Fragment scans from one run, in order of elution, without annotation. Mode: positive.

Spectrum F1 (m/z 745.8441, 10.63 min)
108.088 1% / 157.122 1% / 361.223 2% / 391.240 1% / 400.272 1% / 402.260 1% / 424.273 1% / 433.279 1% / 446.784 1% / 477.318 1% / 482.311 1% / 497.325 1% / 505.332 1% / 517.344 1% / 526.832 1% / 540.363 1% / 563.382 1% / 682.136 1% / 682.463 2% / 682.817 1% / 696.810 6% / 697.143 6% / 697.481 6% / 697.808 4% / 698.140 2% / 709.476 1% / 725.956 1% / 726.169 1% / 743.965 1% / 744.299 1% / 745.845 100%

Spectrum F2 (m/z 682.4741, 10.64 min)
117.093 2% / 157.123 1% / 175.137 1% / 186.126 1% / 331.215 1% / 373.244 1% / 375.242 1% / 389.256 2% / 409.273 1% / 431.276 1% / 433.281 2% / 438.297 1% / 438.794 1% / 447.301 1% / 460.306 2% / 460.811 1% / 467.314 1% / 489.328 1% / 489.829 1% / 491.322 1% / 505.340 1% / 518.351 1% / 525.361 1% / 563.387 2% / 576.391 1% / 576.898 1% / 603.415 1% / 621.427 1% / 663.451 1% / 679.466 1% / 682.475 100%

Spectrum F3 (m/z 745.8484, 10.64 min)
175.135 1% / 177.115 1% / 244.168 1% / 331.212 1% / 424.277 1% / 438.292 2% / 438.795 1% / 439.283 1% / 453.300 1% / 454.298 1% / 468.309 1% / 482.325 1% / 491.328 1% / 504.330 1% / 518.356 1% / 526.352 1% / 526.851 1% / 555.367 1% / 562.381 1% / 563.384 1% / 682.135 2% / 682.475 1% / 682.805 1% / 696.818 2% / 697.150 6% / 697.483 3% / 697.814 2% / 698.146 1% / 698.477 1% / 703.975 1% / 715.479 1% / 742.840 1% / 745.849 100%

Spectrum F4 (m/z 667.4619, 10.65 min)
117.093 3% / 255.163 3% / 313.205 2% / 331.212 2% / 371.247 3% / 389.260 2% / 409.277 4% / 409.777 2% / 437.291 2% / 447.301 2% / 467.319 3% / 496.340 2% / 505.339 3% / 506.340 2% / 648.112 5% / 648.449 7% / 648.788 3% / 663.790 2% / 663.927 2% / 667.463 100%

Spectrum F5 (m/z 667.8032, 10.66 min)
108.086 2% / 115.079 2% / 117.094 2% / 158.966 2% / 186.127 1% / 233.178 3% / 389.259 2% / 409.275 6% / 409.783 2% / 447.303 4% / 467.326 3% / 496.342 3% / 505.344 2% / 563.392 3% / 564.388 1% / 621.426 2% / 634.424 1% / 648.119 7% / 648.456 5% / 648.790 2% / 661.462 2% / 667.802 100%

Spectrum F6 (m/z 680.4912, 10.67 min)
273.190 54% / 313.209 61% / 380.255 80% / 389.261 79% / 402.267 71% / 409.277 72% / 409.776 52% / 431.286 71% / 433.288 100% / 438.297 52% / 447.302 71% / 460.314 73% / 460.814 64% / 467.325 83% / 489.331 65% / 495.330 56% / 505.343 94% / 547.377 52% / 549.374 57% / 563.390 60% / 621.428 59% / 665.456 68% / 677.466 52% / 677.483 55% / 678.459 54% / 678.705 49%

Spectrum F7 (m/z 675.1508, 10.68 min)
117.091 48% / 157.105 38% / 186.128 41% / 233.179 26% / 313.203 45% / 342.223 29% / 371.242 30% / 373.245 32% / 375.244 41% / 380.254 43% / 380.756 27% / 389.259 51% / 402.266 100% / 409.274 61% / 409.780 28% / 429.291 28% / 431.289 66% / 431.788 32% / 433.289 52% / 438.296 55% / 438.795 44% / 447.304 45% / 460.311 42% / 460.812 38% / 467.324 49% / 487.331 37% / 489.330 51% / 489.830 32% / 490.332 25% / 491.329 50% / 496.343 27% / 505.345 44% / 518.361 34% / 525.360 33% / 634.450 27% / 673.128 37%

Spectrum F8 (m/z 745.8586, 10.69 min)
117.092 1% / 175.138 1% / 381.239 1% / 389.257 1% / 391.245 1% / 409.273 1% / 417.277 1% / 424.280 1% / 438.298 1% / 439.296 1% / 446.291 1% / 447.306 1% / 467.319 1% / 468.813 1% / 496.346 1% / 497.334 1% / 505.344 1% / 555.377 1% / 563.387 1% / 621.432 1% / 623.417 1% / 682.473 1% / 696.832 1% / 697.159 1% / 697.497 1% / 697.829 1% / 737.528 1% / 745.860 100%

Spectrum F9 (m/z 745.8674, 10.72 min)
313.210 1% / 331.222 1% / 344.228 1% / 380.260 1% / 381.252 1% / 409.285 1% / 410.274 1% / 438.303 1% / 439.292 2% / 447.312 1% / 449.287 1% / 466.313 1% / 496.347 1% / 497.336 2% / 497.845 1% / 504.350 1% / 505.356 1% / 526.365 1% / 526.859 1% / 554.894 1% / 555.386 1% / 563.403 1% / 584.402 1% / 621.454 1% / 623.420 1% / 642.939 1% / 667.813 1% / 681.463 1% / 682.489 1% / 697.169 1% / 740.822 1% / 745.868 100%

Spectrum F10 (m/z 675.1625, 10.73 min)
117.096 33% / 175.138 34% / 313.207 41% / 317.206 35% / 344.232 36% / 351.241 51% / 364.242 34% / 373.252 65% / 373.754 34% / 375.254 39% / 380.260 66% / 380.768 55% / 402.278 60% / 409.779 56% / 431.295 65% / 431.796 40% / 433.293 33% / 438.306 60% / 438.805 38% / 447.312 74% / 460.322 100% / 460.822 35% / 467.326 47% / 467.832 32% / 489.340 32% / 489.845 39% / 490.337 35% / 491.338 43% / 496.348 43% / 518.865 34% / 525.374 47% / 547.389 32% / 554.392 35% / 621.438 33% / 665.469 37% / 671.473 42%

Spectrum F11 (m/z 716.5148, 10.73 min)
99.082 1% / 157.117 1% / 175.141 1% / 337.229 1% / 371.263 1% / 409.282 2% / 438.302 1% / 453.306 2% / 496.354 1% / 496.852 2% / 505.357 2% / 511.354 1% / 525.371 1% / 563.402 2% / 593.423 2% / 621.445 1% / 657.485 1% / 667.474 7% / 667.817 10% / 668.149 8% / 668.481 7% / 668.809 2% / 676.579 1% / 682.483 2% / 696.835 3% / 697.174 2% / 697.498 2% / 709.498 1% / 713.498 1% / 714.737 1% / 716.515 100%

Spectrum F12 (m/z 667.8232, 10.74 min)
175.143 1% / 313.214 1% / 322.221 1% / 351.241 1% / 380.265 1% / 380.767 1% / 389.271 1% / 409.287 1% / 409.789 1% / 438.309 2% / 438.810 1% / 447.315 1% / 448.316 1% / 467.332 2% / 496.357 1% / 496.855 1% / 505.363 1% / 525.378 1% / 525.877 1% / 563.404 1% / 583.416 1% / 621.451 2% / 667.824 100%

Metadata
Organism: Mus musculus
Instrument: maXis
Study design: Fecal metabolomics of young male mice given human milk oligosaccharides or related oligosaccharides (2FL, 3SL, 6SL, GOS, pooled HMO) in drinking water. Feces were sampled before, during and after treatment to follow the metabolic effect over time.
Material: feces
Treatment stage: Treatment
Treatment: 2FL in drinking water
Method: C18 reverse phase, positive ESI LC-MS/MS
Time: day of treatment: d4
Repository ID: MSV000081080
